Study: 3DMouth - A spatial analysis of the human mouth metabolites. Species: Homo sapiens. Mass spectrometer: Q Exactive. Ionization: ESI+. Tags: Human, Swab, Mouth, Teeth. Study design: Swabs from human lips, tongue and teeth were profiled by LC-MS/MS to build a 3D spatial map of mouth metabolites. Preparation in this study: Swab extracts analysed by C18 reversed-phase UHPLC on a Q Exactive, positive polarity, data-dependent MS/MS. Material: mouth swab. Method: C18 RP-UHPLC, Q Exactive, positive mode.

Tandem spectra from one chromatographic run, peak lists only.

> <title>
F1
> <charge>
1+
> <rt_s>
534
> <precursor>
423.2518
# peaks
  103.076 : 234
  116.972 : 253
  158.995 : 252
  173.011 : 459
  174.990 : 652
  177.008 : 409
  187.029 : 225
  189.006 : 775
  203.021 : 270
  341.199 : 282
  359.209 : 999
  360.212 : 248
  361.204 : 316
  377.220 : 631

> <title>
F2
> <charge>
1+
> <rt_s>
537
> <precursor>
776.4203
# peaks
  87.045 : 57
  89.060 : 147
  91.058 : 69
  95.016 : 75
  103.076 : 999
  104.079 : 66
  117.091 : 41
  133.086 : 69
  147.047 : 95
  147.102 : 217
  200.237 : 71
  225.043 : 71
  285.010 : 36
  299.062 : 43

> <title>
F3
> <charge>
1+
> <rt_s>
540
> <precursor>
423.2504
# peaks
  116.972 : 315
  116.986 : 252
  145.016 : 239
  158.995 : 304
  173.011 : 557
  174.992 : 741
  177.008 : 520
  189.006 : 934
  191.004 : 237
  203.021 : 353
  341.199 : 357
  359.209 : 999
  361.204 : 291
  377.220 : 683

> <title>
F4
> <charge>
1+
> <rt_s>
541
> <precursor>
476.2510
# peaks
  90.978 : 138
  103.077 : 195
  111.046 : 94
  155.070 : 999
  173.081 : 244
  200.237 : 314
  217.111 : 132
  251.050 : 109
  309.284 : 94
  311.294 : 389
  363.179 : 160
  389.188 : 152
  433.207 : 697
  434.211 : 207

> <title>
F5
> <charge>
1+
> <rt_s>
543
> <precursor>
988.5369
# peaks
  87.045 : 60
  89.060 : 150
  95.016 : 52
  103.076 : 999
  104.079 : 53
  117.091 : 49
  133.086 : 76
  147.047 : 85
  147.102 : 249
  149.045 : 56
  167.055 : 168
  225.043 : 59
  299.061 : 212
  300.063 : 56

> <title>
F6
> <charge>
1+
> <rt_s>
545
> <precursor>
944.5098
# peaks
  87.045 : 51
  89.060 : 121
  103.076 : 999
  104.079 : 50
  115.076 : 45
  117.091 : 52
  133.086 : 61
  147.047 : 87
  147.102 : 250
  149.045 : 56
  167.055 : 172
  225.043 : 52
  299.061 : 206
  300.062 : 53

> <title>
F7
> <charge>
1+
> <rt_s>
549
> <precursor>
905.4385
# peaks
  87.045 : 39
  89.060 : 114
  91.059 : 32
  95.016 : 67
  103.076 : 906
  104.079 : 61
  117.093 : 29
  133.086 : 69
  147.047 : 72
  147.102 : 180
  225.043 : 34
  270.316 : 58
  299.066 : 29
  905.440 : 999

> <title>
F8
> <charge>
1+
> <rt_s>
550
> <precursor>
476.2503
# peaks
  90.978 : 45
  103.077 : 36
  111.046 : 122
  129.056 : 36
  155.070 : 999
  156.075 : 28
  173.083 : 227
  200.237 : 352
  217.110 : 132
  251.051 : 30
  283.267 : 41
  389.186 : 85
  433.207 : 804
  434.210 : 218

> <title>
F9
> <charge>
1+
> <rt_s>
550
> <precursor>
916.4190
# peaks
  89.060 : 175
  91.058 : 395
  103.076 : 999
  133.086 : 104
  147.102 : 253
  167.055 : 208
  225.043 : 66
  342.996 : 108
  359.028 : 985
  360.029 : 331
  361.026 : 104
  429.089 : 501
  430.089 : 215
  431.087 : 74

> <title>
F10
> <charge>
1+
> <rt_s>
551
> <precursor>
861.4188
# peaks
  87.044 : 46
  89.060 : 122
  91.058 : 43
  95.016 : 59
  103.076 : 824
  104.079 : 53
  117.091 : 26
  133.086 : 61
  147.047 : 65
  147.102 : 177
  225.043 : 46
  299.063 : 34
  579.334 : 41
  861.415 : 999

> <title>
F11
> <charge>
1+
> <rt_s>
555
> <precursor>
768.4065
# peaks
  89.060 : 49
  103.076 : 999
  104.079 : 46
  147.047 : 89
  147.101 : 247
  149.045 : 42
  167.055 : 116
  191.073 : 38
  207.086 : 39
  225.043 : 57
  237.079 : 70
  299.061 : 138
  300.062 : 34
  311.097 : 43

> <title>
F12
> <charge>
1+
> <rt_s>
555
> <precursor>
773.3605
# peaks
  87.045 : 26
  89.060 : 82
  91.058 : 33
  95.016 : 47
  103.076 : 570
  104.079 : 36
  133.086 : 45
  147.047 : 52
  147.101 : 120
  195.050 : 20
  225.043 : 31
  309.279 : 20
  491.283 : 88
  773.360 : 999

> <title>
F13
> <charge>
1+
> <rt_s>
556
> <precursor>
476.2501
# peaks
  83.050 : 44
  103.077 : 95
  111.045 : 91
  155.070 : 984
  156.076 : 104
  173.081 : 246
  200.237 : 465
  201.243 : 98
  217.107 : 187
  261.136 : 36
  389.181 : 155
  433.153 : 48
  433.207 : 999
  434.210 : 275

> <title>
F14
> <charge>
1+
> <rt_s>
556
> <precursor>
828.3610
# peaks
  89.060 : 126
  91.058 : 422
  103.076 : 999
  133.086 : 82
  147.102 : 233
  167.055 : 230
  225.043 : 78
  342.996 : 96
  359.028 : 980
  360.029 : 318
  361.026 : 109
  429.089 : 482
  430.089 : 222
  431.087 : 73

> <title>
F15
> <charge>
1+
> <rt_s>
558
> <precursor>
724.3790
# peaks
  87.045 : 31
  89.060 : 43
  103.076 : 999
  104.079 : 44
  147.047 : 35
  147.102 : 246
  149.045 : 31
  167.055 : 107
  181.071 : 34
  207.087 : 49
  225.043 : 45
  237.079 : 84
  299.061 : 105
  311.097 : 51

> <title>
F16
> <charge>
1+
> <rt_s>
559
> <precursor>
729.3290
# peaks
  87.045 : 19
  89.060 : 78
  91.058 : 32
  95.016 : 43
  103.076 : 478
  104.079 : 28
  133.086 : 42
  147.047 : 50
  147.101 : 100
  225.042 : 23
  299.061 : 22
  309.278 : 45
  447.256 : 61
  729.334 : 999

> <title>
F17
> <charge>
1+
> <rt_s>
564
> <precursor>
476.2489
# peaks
  83.050 : 33
  111.044 : 146
  127.077 : 32
  155.070 : 999
  156.075 : 110
  173.083 : 232
  200.238 : 567
  201.241 : 140
  217.107 : 229
  345.159 : 26
  389.182 : 138
  433.151 : 55
  433.206 : 972
  434.208 : 236

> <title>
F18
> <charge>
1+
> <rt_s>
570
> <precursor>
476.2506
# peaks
  83.050 : 43
  111.046 : 85
  155.070 : 999
  156.075 : 42
  173.081 : 230
  200.237 : 639
  201.241 : 132
  217.111 : 169
  218.113 : 30
  261.137 : 31
  389.179 : 142
  433.206 : 878
  434.210 : 222
  435.221 : 32

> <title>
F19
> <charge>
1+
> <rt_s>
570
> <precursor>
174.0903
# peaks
  82.053 : 300
  83.061 : 102
  92.037 : 379
  93.045 : 165
  94.053 : 152
  95.061 : 159
  108.069 : 98
  111.056 : 100
  128.143 : 477
  133.064 : 386
  134.071 : 646
  135.079 : 999
  148.087 : 107
  174.090 : 931

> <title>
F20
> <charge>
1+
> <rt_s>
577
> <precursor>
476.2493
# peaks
  111.046 : 123
  130.160 : 24
  155.070 : 999
  156.074 : 61
  173.081 : 226
  200.237 : 712
  201.241 : 155
  217.107 : 201
  261.136 : 38
  389.189 : 122
  433.152 : 34
  433.206 : 882
  434.210 : 276
  435.223 : 28

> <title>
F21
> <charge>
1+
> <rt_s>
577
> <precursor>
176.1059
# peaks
  82.053 : 412
  93.045 : 110
  94.053 : 193
  95.061 : 287
  108.068 : 116
  120.056 : 82
  122.071 : 83
  134.071 : 611
  135.067 : 133
  135.079 : 999
  136.074 : 73
  136.086 : 147
  161.082 : 124
  176.106 : 678

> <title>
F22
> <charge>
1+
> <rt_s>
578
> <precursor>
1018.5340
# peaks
  87.045 : 69
  89.060 : 127
  91.058 : 53
  95.016 : 49
  103.076 : 999
  104.079 : 52
  115.076 : 40
  133.086 : 55
  147.047 : 83
  147.102 : 209
  167.058 : 75
  225.043 : 47
  239.095 : 188
  299.062 : 103

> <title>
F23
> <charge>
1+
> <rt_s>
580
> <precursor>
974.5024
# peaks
  87.045 : 46
  89.060 : 104
  91.058 : 57
  95.016 : 46
  103.076 : 999
  104.079 : 46
  115.076 : 41
  133.086 : 51
  147.047 : 98
  147.101 : 249
  167.055 : 75
  225.043 : 43
  239.095 : 168
  299.062 : 102

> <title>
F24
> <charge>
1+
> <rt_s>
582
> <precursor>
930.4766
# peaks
  87.045 : 40
  89.060 : 90
  91.058 : 64
  95.016 : 44
  103.076 : 999
  104.079 : 44
  133.086 : 42
  147.047 : 104
  147.102 : 192
  167.055 : 73
  191.074 : 43
  225.043 : 41
  239.095 : 161
  299.062 : 97

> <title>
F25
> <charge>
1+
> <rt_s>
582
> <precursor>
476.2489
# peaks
  85.077 : 35
  98.985 : 492
  111.046 : 123
  155.070 : 983
  156.076 : 105
  173.083 : 293
  200.237 : 713
  201.226 : 39
  201.241 : 175
  217.110 : 211
  345.158 : 26
  389.187 : 107
  433.207 : 999
  434.210 : 263

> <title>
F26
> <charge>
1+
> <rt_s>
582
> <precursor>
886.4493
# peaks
  89.060 : 69
  91.058 : 54
  95.016 : 45
  103.076 : 999
  104.079 : 47
  133.086 : 41
  147.047 : 109
  147.102 : 212
  167.055 : 67
  191.073 : 41
  225.043 : 42
  237.079 : 46
  239.095 : 136
  299.061 : 96

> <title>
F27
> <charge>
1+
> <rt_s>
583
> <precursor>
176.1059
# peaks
  82.053 : 309
  93.045 : 86
  94.053 : 150
  95.061 : 207
  108.068 : 93
  120.056 : 64
  122.071 : 69
  134.071 : 530
  135.079 : 999
  136.074 : 58
  136.086 : 129
  153.089 : 65
  161.082 : 94
  176.106 : 584

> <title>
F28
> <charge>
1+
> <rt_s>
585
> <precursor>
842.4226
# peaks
  87.045 : 42
  89.060 : 71
  91.058 : 54
  95.016 : 50
  103.076 : 999
  104.080 : 51
  133.086 : 39
  147.047 : 91
  147.102 : 251
  167.055 : 67
  225.043 : 37
  237.079 : 52
  239.095 : 131
  299.061 : 95

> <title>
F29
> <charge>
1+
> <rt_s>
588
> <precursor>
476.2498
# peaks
  83.050 : 24
  85.077 : 25
  98.986 : 91
  111.046 : 81
  155.070 : 999
  156.076 : 73
  173.081 : 191
  200.237 : 733
  201.244 : 155
  217.107 : 173
  292.902 : 22
  389.187 : 111
  433.206 : 819
  434.209 : 197

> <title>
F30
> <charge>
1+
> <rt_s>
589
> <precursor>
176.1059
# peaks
  82.053 : 320
  93.045 : 91
  94.053 : 180
  95.061 : 237
  108.068 : 100
  120.056 : 71
  122.071 : 69
  134.071 : 606
  135.079 : 999
  136.074 : 57
  136.086 : 133
  153.090 : 59
  161.082 : 86
  176.106 : 588

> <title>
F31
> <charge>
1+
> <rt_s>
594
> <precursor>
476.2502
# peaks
  83.050 : 38
  111.046 : 134
  116.145 : 38
  155.070 : 999
  156.076 : 110
  173.083 : 272
  200.237 : 964
  201.240 : 171
  217.107 : 149
  345.158 : 27
  389.187 : 124
  433.207 : 744
  434.210 : 190
  435.217 : 28

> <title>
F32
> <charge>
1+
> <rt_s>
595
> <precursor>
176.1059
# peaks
  82.053 : 308
  93.045 : 79
  94.053 : 162
  95.061 : 200
  108.069 : 92
  120.056 : 65
  122.071 : 52
  134.071 : 565
  135.079 : 999
  136.074 : 50
  136.086 : 104
  153.090 : 62
  161.082 : 82
  176.106 : 600

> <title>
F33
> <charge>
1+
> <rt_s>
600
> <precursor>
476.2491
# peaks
  83.050 : 33
  85.077 : 31
  103.076 : 40
  111.046 : 107
  155.070 : 928
  156.074 : 61
  173.081 : 211
  200.237 : 999
  201.240 : 218
  217.107 : 162
  345.159 : 36
  389.187 : 111
  433.206 : 706
  434.218 : 147

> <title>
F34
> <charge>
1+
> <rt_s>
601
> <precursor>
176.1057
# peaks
  82.053 : 318
  93.045 : 83
  94.053 : 153
  95.061 : 216
  108.069 : 90
  120.056 : 67
  122.072 : 63
  134.071 : 547
  135.079 : 999
  136.074 : 51
  136.086 : 103
  153.090 : 71
  161.082 : 87
  176.106 : 618

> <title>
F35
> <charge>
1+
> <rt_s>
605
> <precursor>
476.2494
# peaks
  83.050 : 27
  111.044 : 122
  116.144 : 27
  130.160 : 33
  155.070 : 844
  156.075 : 74
  173.081 : 169
  200.237 : 999
  201.241 : 222
  217.107 : 210
  261.138 : 27
  389.188 : 111
  433.207 : 602
  434.211 : 168

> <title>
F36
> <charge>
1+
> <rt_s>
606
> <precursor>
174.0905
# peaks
  82.053 : 285
  92.037 : 451
  93.045 : 162
  94.053 : 171
  95.061 : 144
  108.068 : 87
  111.056 : 80
  128.143 : 270
  132.056 : 101
  133.064 : 365
  134.071 : 674
  135.079 : 999
  148.087 : 100
  174.090 : 806

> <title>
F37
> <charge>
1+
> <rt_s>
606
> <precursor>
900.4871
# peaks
  87.045 : 41
  89.060 : 111
  91.058 : 45
  95.017 : 75
  103.076 : 999
  104.079 : 52
  117.091 : 33
  133.086 : 68
  147.047 : 73
  147.101 : 198
  195.051 : 33
  225.043 : 64
  299.061 : 50
  359.030 : 28

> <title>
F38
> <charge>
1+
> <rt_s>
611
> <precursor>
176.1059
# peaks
  82.053 : 308
  93.045 : 86
  94.053 : 181
  95.061 : 209
  108.069 : 99
  120.056 : 67
  122.071 : 61
  134.071 : 592
  135.079 : 999
  136.074 : 48
  136.086 : 125
  153.090 : 63
  161.082 : 89
  176.106 : 558

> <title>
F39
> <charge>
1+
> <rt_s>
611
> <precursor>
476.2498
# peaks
  83.050 : 39
  111.045 : 43
  127.076 : 44
  130.161 : 26
  155.070 : 952
  156.076 : 102
  173.081 : 206
  200.237 : 999
  201.241 : 219
  217.110 : 228
  261.136 : 33
  389.181 : 171
  433.207 : 872
  434.210 : 233

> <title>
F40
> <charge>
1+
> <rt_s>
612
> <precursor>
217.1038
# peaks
  83.050 : 162
  101.061 : 123
  110.072 : 122
  111.044 : 496
  129.055 : 169
  134.071 : 224
  135.068 : 119
  136.089 : 138
  149.084 : 104
  155.070 : 999
  172.133 : 122
  173.081 : 699
  175.098 : 245
  176.095 : 205

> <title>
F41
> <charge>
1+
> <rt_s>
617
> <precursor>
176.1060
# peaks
  82.053 : 249
  93.045 : 72
  94.053 : 140
  95.061 : 163
  108.069 : 81
  120.056 : 51
  122.072 : 54
  134.071 : 501
  135.079 : 999
  136.074 : 46
  136.086 : 100
  153.090 : 64
  161.082 : 72
  176.106 : 546

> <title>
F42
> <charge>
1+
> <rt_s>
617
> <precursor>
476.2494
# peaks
  83.050 : 48
  89.061 : 36
  103.076 : 30
  111.046 : 96
  155.070 : 999
  156.075 : 47
  173.081 : 233
  200.237 : 908
  201.241 : 185
  217.107 : 182
  261.137 : 28
  389.187 : 138
  433.207 : 713
  434.209 : 190

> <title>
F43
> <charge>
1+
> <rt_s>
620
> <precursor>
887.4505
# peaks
  87.045 : 40
  89.060 : 115
  91.058 : 47
  95.017 : 58
  103.076 : 999
  104.080 : 77
  133.088 : 41
  147.047 : 48
  147.101 : 177
  191.076 : 30
  225.047 : 35
  227.025 : 25
  299.062 : 51
  447.355 : 25

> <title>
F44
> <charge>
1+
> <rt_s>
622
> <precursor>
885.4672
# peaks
  87.045 : 40
  89.060 : 100
  91.058 : 50
  95.016 : 76
  103.076 : 999
  104.080 : 45
  133.086 : 55
  147.047 : 69
  147.102 : 173
  167.058 : 29
  225.043 : 64
  227.026 : 29
  299.061 : 49
  309.284 : 31

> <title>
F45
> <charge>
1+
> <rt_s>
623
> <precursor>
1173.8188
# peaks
  89.061 : 67
  91.059 : 24
  95.017 : 63
  103.076 : 942
  104.080 : 25
  117.092 : 27
  133.087 : 23
  147.102 : 197
  255.236 : 73
  269.250 : 30
  283.268 : 38
  447.355 : 22
  491.469 : 22
  1173.821 : 999

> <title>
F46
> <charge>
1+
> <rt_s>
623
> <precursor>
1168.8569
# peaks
  81.070 : 117
  83.087 : 72
  89.060 : 87
  95.086 : 109
  103.076 : 249
  109.102 : 73
  253.216 : 999
  254.219 : 138
  255.232 : 407
  256.235 : 65
  281.247 : 296
  307.263 : 132
  309.279 : 862
  310.282 : 161

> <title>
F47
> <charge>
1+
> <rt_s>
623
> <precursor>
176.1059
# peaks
  82.053 : 328
  93.045 : 79
  94.053 : 169
  95.061 : 209
  108.069 : 90
  120.056 : 64
  122.072 : 49
  134.071 : 545
  135.079 : 999
  136.074 : 47
  136.086 : 109
  153.090 : 67
  161.082 : 90
  176.106 : 618

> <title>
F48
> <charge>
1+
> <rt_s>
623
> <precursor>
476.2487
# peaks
  83.050 : 35
  103.076 : 25
  111.046 : 92
  130.160 : 33
  155.070 : 999
  156.075 : 46
  173.083 : 253
  200.237 : 904
  201.241 : 186
  217.107 : 161
  345.159 : 30
  389.188 : 125
  433.207 : 875
  434.210 : 234

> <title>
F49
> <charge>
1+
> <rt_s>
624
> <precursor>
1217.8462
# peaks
  89.061 : 95
  91.059 : 33
  95.017 : 46
  103.076 : 999
  104.080 : 30
  133.087 : 37
  147.048 : 33
  147.102 : 202
  255.236 : 113
  269.252 : 92
  775.722 : 42
  906.702 : 28
  1074.982 : 29
  1217.847 : 513

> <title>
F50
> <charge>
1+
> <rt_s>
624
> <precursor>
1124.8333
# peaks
  81.070 : 95
  83.086 : 71
  89.060 : 79
  95.086 : 110
  103.076 : 218
  109.102 : 70
  253.216 : 999
  254.219 : 137
  255.232 : 362
  256.235 : 66
  281.247 : 281
  307.263 : 120
  309.279 : 878
  310.282 : 176

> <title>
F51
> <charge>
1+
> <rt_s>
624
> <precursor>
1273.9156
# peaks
  87.045 : 39
  89.061 : 67
  103.076 : 963
  104.080 : 52
  120.954 : 34
  147.104 : 183
  180.850 : 41
  309.282 : 56
  561.580 : 43
  609.072 : 48
  653.850 : 39
  877.766 : 40
  991.656 : 53
  1273.910 : 999

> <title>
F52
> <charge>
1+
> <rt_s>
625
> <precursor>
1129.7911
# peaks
  87.045 : 24
  89.061 : 72
  91.058 : 23
  103.076 : 896
  104.080 : 50
  133.087 : 50
  147.049 : 64
  147.101 : 153
  225.046 : 50
  255.232 : 115
  269.251 : 71
  283.266 : 29
  299.066 : 27
  1129.794 : 999

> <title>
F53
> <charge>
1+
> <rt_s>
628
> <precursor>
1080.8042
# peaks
  81.071 : 103
  83.086 : 73
  89.060 : 77
  95.086 : 143
  103.076 : 249
  147.101 : 60
  253.216 : 999
  254.219 : 175
  255.232 : 394
  256.235 : 70
  281.247 : 331
  307.263 : 146
  309.279 : 954
  310.282 : 208

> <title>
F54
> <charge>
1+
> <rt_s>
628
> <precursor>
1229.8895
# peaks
  79.913 : 24
  89.061 : 34
  103.077 : 653
  147.103 : 112
  225.045 : 23
  285.012 : 25
  309.282 : 41
  310.289 : 29
  352.907 : 22
  740.737 : 28
  947.658 : 85
  1059.678 : 25
  1107.887 : 29
  1229.882 : 999

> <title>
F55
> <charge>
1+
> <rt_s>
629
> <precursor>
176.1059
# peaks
  82.053 : 337
  93.045 : 98
  94.053 : 187
  95.061 : 219
  108.069 : 101
  120.056 : 71
  122.072 : 55
  134.071 : 607
  135.079 : 999
  136.074 : 44
  136.086 : 112
  153.090 : 63
  161.082 : 86
  176.106 : 581

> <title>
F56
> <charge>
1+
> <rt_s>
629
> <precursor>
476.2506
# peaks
  83.050 : 38
  111.046 : 113
  129.056 : 32
  130.160 : 38
  155.070 : 999
  156.075 : 45
  173.083 : 188
  200.237 : 872
  201.241 : 248
  217.110 : 195
  389.183 : 157
  433.207 : 802
  434.210 : 229
  435.224 : 28

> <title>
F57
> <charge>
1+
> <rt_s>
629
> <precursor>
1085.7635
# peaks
  87.045 : 46
  89.060 : 110
  95.017 : 45
  103.076 : 766
  104.080 : 41
  117.093 : 40
  133.088 : 62
  147.047 : 73
  147.104 : 169
  225.047 : 57
  255.232 : 205
  269.247 : 180
  283.268 : 45
  1085.769 : 999

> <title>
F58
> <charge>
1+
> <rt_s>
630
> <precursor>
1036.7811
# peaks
  81.070 : 97
  83.086 : 75
  89.060 : 89
  95.086 : 111
  103.076 : 326
  253.216 : 999
  254.219 : 156
  255.232 : 398
  256.235 : 68
  281.247 : 310
  282.251 : 64
  307.263 : 129
  309.278 : 880
  310.282 : 178

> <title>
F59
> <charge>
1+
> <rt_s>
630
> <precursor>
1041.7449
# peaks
  87.045 : 40
  89.060 : 113
  91.059 : 49
  95.017 : 52
  103.076 : 942
  104.080 : 51
  133.087 : 52
  147.049 : 56
  147.102 : 165
  225.046 : 54
  255.232 : 110
  269.247 : 87
  299.065 : 44
  1041.742 : 999

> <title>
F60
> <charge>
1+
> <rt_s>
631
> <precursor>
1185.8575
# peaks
  87.045 : 25
  89.061 : 72
  91.058 : 22
  103.076 : 596
  133.087 : 22
  147.048 : 26
  147.101 : 122
  225.043 : 22
  299.065 : 18
  309.280 : 27
  310.282 : 25
  359.030 : 18
  903.602 : 32
  1185.858 : 999
